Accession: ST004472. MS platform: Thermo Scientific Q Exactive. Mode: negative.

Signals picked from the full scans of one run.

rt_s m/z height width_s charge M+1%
62 187.861 5.0e4 4 - -
62 164.836 4.7e4 4 - -
64 252.941 1.3e5 10 - -
64 148.906 6.8e4 4 - -
64 258.975 1.3e5 17 - -
64 166.014 1.2e5 54 1 7
64 183.004 1.2e5 17 - -
64 229.009 9.1e4 16 1 7
64 276.978 6.6e4 23 - -
64 199.954 6.0e4 16 - -
64 242.961 5.1e4 9 - -
64 254.938 4.1e4 10 - -
64 356.915 4.1e4 13 1 33
64 223.028 4.0e4 8 - -
65 197.958 1.4e5 19 - -
65 239.059 5.1e4 11 - -
65 301.932 5.0e4 15 - -
66 302.928 1.1e5 14 1 17
66 152.035 6.9e4 19 - -
66 197.020 4.8e4 14 - -
67 241.001 9.9e4 24 - -
67 344.975 6.4e4 16 1 19
67 108.022 4.2e4 19 - -
68 380.905 7.6e4 29 1 28
70 379.909 4.1e4 29 - -
71 330.919 7.3e4 30 - -
73 329.152 8.1e4 32 - -
75 114.976 5.8e4 5 - -
80 312.908 8.4e4 30 - -
81 114.897 6.5e4 6 - -
86 215.837 1.4e5 26 - -
87 203.869 1.8e5 28 - -
88 205.867 1.7e5 27 - -
88 114.975 8.0e4 14 - -
88 217.836 6.2e4 26 - -
88 119.976 1.0e5 67 - -
88 248.973 7.7e4 54 - -
88 90.010 6.2e4 52 - -
88 275.935 5.3e4 32 - -
88 136.999 5.0e4 64 - -
89 165.019 1.5e5 73 - -
89 286.912 1.0e5 37 - -
89 105.960 7.8e4 58 - -
89 121.004 5.9e4 54 - -
89 252.978 5.7e4 26 - -
89 254.882 5.5e4 38 - -
89 95.952 4.3e4 53 - -
89 288.909 3.9e4 35 - -
90 196.994 3.6e5 17 1 3
90 210.931 3.1e5 37 - -
90 125.900 2.4e5 39 - -
90 250.981 1.6e5 27 - -
90 80.917 1.5e5 73 - -
90 356.171 1.3e5 59 1 16
90 278.000 1.1e5 53 - -
90 137.986 9.9e4 77 - -
90 232.924 9.0e4 39 - -
90 209.934 8.1e4 41 1 13
90 236.953 8.0e4 38 1 14
90 313.931 8.0e4 39 1 20
90 252.884 5.9e4 42 - -
90 93.009 5.5e4 58 - -
90 105.046 5.3e4 90 - -
90 137.010 5.0e4 73 - -
90 339.927 4.4e4 25 - -
90 174.954 4.3e4 44 - -
90 257.925 4.3e4 23 - -
90 144.020 4.2e4 53 - -
90 115.933 4.1e4 60 - -
90 237.950 3.8e4 43 - -
90 336.898 2.7e5 19 1 20
90 300.968 2.3e5 27 - -
90 276.931 2.2e5 32 - -
90 146.024 2.1e5 76 - -
90 258.921 1.8e5 24 - -
90 232.979 1.4e5 24 - -
90 147.946 1.3e5 58 - -
90 222.991 7.8e4 40 - -
90 173.957 7.4e4 40 1 13
90 335.902 6.6e4 16 - -
90 149.944 5.9e4 52 - -
90 360.935 5.8e4 16 1 25
90 299.971 4.7e4 32 - -
90 440.872 4.2e4 29 - -
90 126.859 4.1e4 16 - -
91 144.045 1.4e5 98 - -
91 71.013 6.0e4 87 - -
92 150.002 5.0e4 71 - -
92 119.035 4.6e4 61 - -
93 111.020 1.0e5 43 - -
93 143.071 8.7e4 34 - -
93 105.038 5.1e4 32 - -
93 94.030 4.3e4 59 - -
94 115.040 3.2e5 40 1 6
94 167.065 5.9e4 29 - -
94 156.991 5.1e4 80 - -
94 92.034 4.8e4 29 - -
95 116.071 2.6e5 33 - -
95 157.087 7.1e4 41 - -
95 169.087 5.6e4 43 - -
95 109.041 5.2e4 56 - -
95 136.040 4.9e4 69 - -
97 114.976 4.8e4 4 - -
99 179.038 2.5e5 30 - -
99 114.019 3.9e4 62 - -
109 114.897 4.8e4 7 - -
114 114.975 5.2e4 11 - -
117 298.943 3.7e5 9 - -
118 489.277 1.2e5 9 1 32
118 98.949 7.2e4 18 - -
120 114.897 3.9e4 12 - -
122 473.282 2.1e5 7 1 33
122 309.174 5.7e4 8 1 15
122 439.113 4.1e4 8 - -
122 547.282 5.5e4 7 1 27
123 339.200 4.2e5 8 1 18
123 250.145 1.8e5 9 1 14
123 218.979 6.0e4 9 - -
123 200.986 5.6e4 10 - -
124 499.149 6.4e4 9 - -
124 172.991 7.4e4 9 - -
124 513.164 3.8e4 9 - -
125 315.137 3.3e5 9 1 14
125 297.153 2.9e5 9 1 16
125 148.906 1.6e5 74 - -
125 158.987 5.0e4 10 - -
125 328.065 3.8e4 10 - -
126 146.908 3.5e5 74 - -
126 283.110 1.0e5 8 1 15
128 303.200 1.1e5 7 1 19
128 156.012 7.3e4 9 - -
128 307.158 5.1e4 7 - -
128 126.950 4.5e4 7 - -
128 114.975 4.4e4 8 - -
129 275.168 3.0e5 7 1 13
130 188.905 7.4e4 26 - -
131 243.992 6.6e4 12 - -
131 300.870 5.9e4 22 - -
135 186.040 4.9e4 14 - -
137 248.080 8.6e4 5 2 22
137 239.129 6.3e4 7 - -
137 272.883 4.6e4 20 - -
138 126.953 9.7e4 5 - -
139 321.210 8.7e4 6 1 16
139 181.017 3.9e4 7 - -
141 137.024 8.4e4 17 - -
141 93.034 6.8e4 45 - -
141 271.228 5.8e4 6 1 19
141 118.918 4.7e4 9 - -
141 194.906 2.0e5 23 - -
141 82.954 1.1e5 8 - -
142 327.233 1.8e5 6 1 23
142 246.007 1.3e5 9 1 8
142 367.358 5.8e4 6 1 23
142 84.951 4.3e4 8 - -
143 339.326 8.8e4 6 - -
145 329.248 6.5e4 5 1 24
145 297.280 5.8e4 6 - -
145 303.233 4.3e5 5 1 22
145 134.865 1.2e5 26 - -
145 567.535 9.0e4 5 1 44
145 250.019 5.5e4 13 - -
146 343.285 2.7e5 5 1 20
146 91.022 2.5e5 2 - -
146 379.252 2.4e5 5 1 17
146 134.866 9.1e4 22 - -
146 134.894 9.1e4 27 - -
146 136.863 6.1e4 16 - -
146 224.803 5.0e4 20 - -
146 305.248 4.7e4 4 - -
146 224.028 2.4e5 3 - -
147 269.248 4.5e5 5 1 18
147 110.975 1.6e5 5 - -
147 284.113 6.3e4 6 - -
147 539.503 2.1e5 4 1 42
147 209.129 6.3e4 6 - -
147 177.996 6.2e4 7 - -
147 301.238 6.2e4 5 - -
147 118.004 5.3e4 42 - -
147 258.240 5.2e4 5 - -
147 393.241 5.1e4 7 - -
147 277.217 4.4e4 5 - -
147 295.085 4.0e4 26 - -
148 351.220 3.2e5 5 1 19
148 253.217 2.3e5 6 1 21
148 182.046 1.7e5 9 - -
148 256.365 1.1e5 4 - -
148 968.222 5.8e4 6 - -
148 138.056 5.7e4 8 - -
148 309.170 5.2e4 6 - -
148 171.832 4.3e4 21 - -
149 447.134 4.3e5 5 1 21
149 511.472 2.6e5 5 1 41
149 171.102 1.5e5 7 - -
149 339.927 8.1e4 14 - -
149 969.222 6.0e4 7 - -
149 221.986 5.7e4 8 - -
149 267.232 5.7e4 7 - -
149 915.597 5.7e4 8 1 58
149 187.097 4.6e4 7 - -
149 120.056 4.2e4 84 - -
149 529.848 4.1e4 7 - -
149 138.953 5.0e4 18 - -
150 255.365 3.0e5 4 - -
150 254.030 8.3e4 5 - -
150 894.204 8.3e4 6 1 70
150 163.040 5.5e4 6 - -
150 106.041 5.4e4 70 - -
150 891.529 5.1e4 5 - -
150 171.012 3.9e4 7 - -
150 823.738 3.9e4 5 - -
150 179.038 4.0e5 37 - -
150 773.587 1.5e5 7 1 55
150 820.186 9.0e4 7 1 68
150 669.530 8.1e4 5 1 38
150 501.431 8.1e4 8 1 39
150 277.181 5.8e4 5 - -
150 529.073 4.3e4 6 - -
150 711.288 4.2e4 7 - -
150 145.040 4.1e4 52 - -
150 94.951 4.1e4 20 - -
151 599.488 4.2e5 6 1 34
151 655.551 1.9e5 8 1 50
151 301.217 1.3e5 9 1 27
151 149.024 1.2e5 7 - -
151 698.284 9.3e4 6 1 51
151 746.167 9.2e4 6 1 65
151 533.420 7.3e4 7 1 33
151 571.457 6.5e4 6 1 38
151 527.446 5.7e4 5 - -
151 711.447 4.9e4 6 - -
151 145.050 4.6e4 4 - -
152 473.399 4.2e5 6 1 33
152 299.201 3.4e5 5 1 24
152 697.291 1.9e5 6 - -
152 621.473 1.5e5 7 1 42
152 431.139 1.0e5 8 1 24
152 672.149 8.5e4 6 1 46
152 671.547 5.5e4 7 1 49
152 605.478 4.9e4 5 - -
152 391.288 4.5e4 24 - -
152 368.317 4.3e4 6 - -
152 213.186 1.6e5 5 1 14
152 221.154 1.5e5 6 - -
152 701.557 1.5e5 7 1 54
152 585.328 1.4e5 6 1 37
152 598.130 8.4e4 7 1 37
152 729.588 8.3e4 6 1 49
152 191.107 5.4e4 17 - -
152 155.027 4.9e4 44 - -
152 329.152 4.8e4 4 - -
152 156.066 4.8e4 8 - -
152 163.061 4.1e4 10 - -
153 297.243 4.0e5 5 1 16
153 356.171 2.7e5 5 1 19
153 236.105 2.1e5 5 1 21
153 251.013 1.5e5 7 - -
153 135.045 1.2e5 70 - -
153 151.040 6.5e4 25 - -
153 446.084 5.4e4 9 - -
153 233.154 4.4e5 7 1 16
153 674.128 7.1e4 7 1 51
153 537.147 4.9e4 6 - -
153 822.164 4.6e4 8 1 68
153 749.147 4.3e4 5 1 75
153 655.421 4.3e4 5 - -
154 431.086 2.4e5 8 1 18
154 595.541 9.1e4 5 1 37
154 253.123 5.9e4 5 - -
154 748.147 5.1e4 8 - -
154 221.082 4.7e4 6 - -
155 443.247 3.5e5 8 1 18
155 250.145 3.0e5 9 1 16
155 390.239 1.5e5 8 1 28
155 207.166 8.3e4 2 - -
155 750.126 4.6e4 6 1 69
155 291.196 1.3e5 7 - -
155 188.951 5.7e4 5 - -
155 505.175 5.7e4 7 - -
155 190.948 4.3e4 4 - -
156 269.212 2.6e5 6 1 19
156 164.973 1.4e5 12 - -
157 265.181 4.4e5 6 1 19
157 185.154 1.7e5 8 - -
157 168.030 5.5e4 9 - -
157 120.045 5.0e4 4 - -
157 124.984 4.5e4 14 - -
158 74.990 2.8e5 3 - -
158 283.079 2.4e5 9 - -
158 242.176 2.3e5 5 1 13
158 501.415 2.0e5 6 1 46
158 357.068 1.6e5 7 1 17
158 221.104 1.2e5 78 - -
158 299.259 1.2e5 6 - -
158 526.090 9.5e4 3 - -
158 600.109 9.1e4 5 - -
158 247.170 8.0e4 6 - -
158 376.074 7.8e4 3 - -
158 450.092 7.8e4 5 - -
158 220.147 7.3e4 8 - -
158 510.058 6.3e4 5 - -
158 301.119 5.5e4 3 - -
158 487.400 5.4e4 4 - -
158 160.061 3.9e4 9 - -
158 225.007 3.4e5 8 - -
158 473.384 3.3e5 5 1 36
158 132.868 2.1e5 23 - -
158 219.175 1.5e5 8 - -
158 507.084 1.3e5 6 1 23
158 223.133 1.3e5 6 - -
158 96.977 1.2e5 31 - -
158 132.045 9.2e4 48 - -
158 436.040 6.7e4 3 - -
158 581.049 6.5e4 5 - -
158 235.181 6.1e4 20 - -
158 200.119 5.9e4 94 - -
158 142.051 5.7e4 5 - -
158 226.007 5.0e4 8 - -
158 158.126 4.8e4 33 - -
158 156.963 4.7e4 4 - -
158 373.276 4.6e4 2 - -
158 173.118 4.5e4 5 - -
158 227.004 4.4e4 9 - -
158 121.014 4.3e4 30 - -
158 226.061 3.9e4 12 - -
159 225.062 3.9e5 15 - -
159 387.097 3.6e5 12 1 26
159 78.918 2.5e5 2 - -
159 445.084 2.2e5 5 - -
159 95.025 2.2e5 69 - -
159 150.009 1.8e5 9 - -
159 93.001 1.8e5 5 - -
159 92.021 1.5e5 5 - -
159 194.905 1.4e5 7 - -
159 151.006 1.3e5 7 - -
159 493.032 1.1e5 5 - -
159 205.067 9.6e4 6 - -
159 507.029 8.9e4 4 - -
159 91.957 8.7e4 4 - -
159 196.025 8.2e4 7 - -
159 505.051 6.0e4 4 - -
159 467.243 5.9e4 4 - -
159 119.035 4.7e4 14 - -
159 113.024 4.4e4 10 - -
159 197.093 4.3e4 30 - -
159 179.035 3.5e5 5 - -
159 521.082 1.8e5 6 1 39
159 498.273 1.6e5 3 - -
159 357.014 1.5e5 6 - -
159 613.541 1.4e5 5 - -
159 463.095 1.3e5 4 - -
159 416.022 1.0e5 3 - -
159 537.201 1.0e5 7 - -
159 316.057 8.2e4 3 - -
159 75.962 6.9e4 4 - -
159 119.947 6.7e4 21 - -
159 768.529 6.7e4 6 - -
159 377.039 5.9e4 3 - -
160 283.113 3.7e5 5 1 20
160 241.039 3.1e5 7 - -
160 389.076 2.7e5 6 - -
160 281.106 2.7e5 5 - -
160 436.245 2.6e5 5 - -
160 211.134 2.5e5 5 - -
160 404.301 2.5e5 10 1 34
160 317.072 2.0e5 5 - -
160 110.958 1.8e5 19 - -
160 210.931 1.6e5 4 - -
160 267.054 1.4e5 5 - -
160 169.833 1.1e5 21 - -
160 249.026 1.1e5 7 - -
160 449.042 1.0e5 4 - -
160 339.326 1.0e5 7 - -
160 85.999 1.0e5 10 - -
160 792.573 9.9e4 4 - -
160 471.254 9.5e4 5 - -
160 119.976 9.2e4 3 - -
160 122.975 8.7e4 12 - -
160 433.977 8.0e4 3 - -
160 302.165 8.0e4 3 - -
160 422.302 7.8e4 8 - -
160 156.998 6.8e4 37 - -
160 362.186 6.2e4 4 - -
160 283.417 3.9e5 6 1 12
160 265.074 3.7e5 31 - -
160 539.251 2.8e5 4 1 19
160 431.337 2.3e5 6 1 30
160 257.239 2.2e5 2 - -
160 167.020 1.8e5 4 - -
160 524.144 1.6e5 3 - -
160 423.305 1.4e5 5 - -
160 433.011 1.2e5 6 - -
160 524.269 1.1e5 3 - -
160 237.044 1.1e5 2 - -
160 271.227 8.5e4 7 - -
161 226.024 4.4e5 3 - -
161 300.026 4.3e5 4 - -
161 421.308 2.9e5 7 - -
161 110.975 2.8e5 11 - -
161 225.031 2.7e5 9 - -
